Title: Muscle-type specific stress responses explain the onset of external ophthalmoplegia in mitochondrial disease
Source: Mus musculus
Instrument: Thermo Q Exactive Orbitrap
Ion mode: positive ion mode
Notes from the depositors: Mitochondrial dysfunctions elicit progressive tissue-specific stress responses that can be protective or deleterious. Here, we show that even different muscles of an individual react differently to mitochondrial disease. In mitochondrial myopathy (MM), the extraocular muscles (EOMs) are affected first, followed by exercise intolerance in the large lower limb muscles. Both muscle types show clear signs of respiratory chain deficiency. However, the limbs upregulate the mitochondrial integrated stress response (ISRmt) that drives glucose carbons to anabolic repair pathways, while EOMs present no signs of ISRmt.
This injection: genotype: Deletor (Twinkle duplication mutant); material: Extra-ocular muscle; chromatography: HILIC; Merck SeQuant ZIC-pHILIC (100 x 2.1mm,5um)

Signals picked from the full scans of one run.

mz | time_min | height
338.076 | 12.08 | 5.0e5
601.055 | 12.08 | 1.8e5
56.496 | 12.08 | 1.0e5
152.071 | 12.08 | 1.0e5
124.041 | 12.08 | 9.3e4
97.028 | 12.10 | 8.0e5
260.135 | 12.10 | 2.6e5
247.129 | 12.10 | 2.5e5
261.121 | 12.10 | 2.0e5
741.064 | 12.10 | 1.2e5
365.105 | 12.12 | 1.7e6
490.073 | 12.12 | 8.4e5
172.072 | 12.12 | 1.4e5
260.197 | 12.12 | 1.1e5
381.079 | 12.12 | 1.0e5
88.112 | 12.14 | 2.2e6
393.018 | 12.14 | 1.5e6
58.065 | 12.14 | 7.8e5
159.151 | 12.14 | 3.3e5
512.055 | 12.14 | 2.5e5
347.229 | 12.14 | 1.2e5
64.016 | 12.16 | 1.9e6
324.059 | 12.16 | 9.7e5
158.147 | 12.16 | 7.5e5
198.085 | 12.16 | 3.0e5
415.000 | 12.16 | 2.9e5
477.000 | 12.16 | 1.1e5
146.111 | 12.16 | 1.0e5
250.093 | 12.17 | 3.0e5
346.041 | 12.17 | 2.6e5
180.087 | 12.17 | 2.2e5
290.146 | 12.17 | 1.9e5
534.037 | 12.17 | 1.3e5
164.008 | 12.19 | 1.3e6
253.008 | 12.19 | 1.1e6
147.121 | 12.19 | 1.0e6
139.018 | 12.19 | 8.4e5
87.044 | 12.19 | 8.1e5
213.016 | 12.19 | 5.1e5
274.990 | 12.19 | 4.5e5
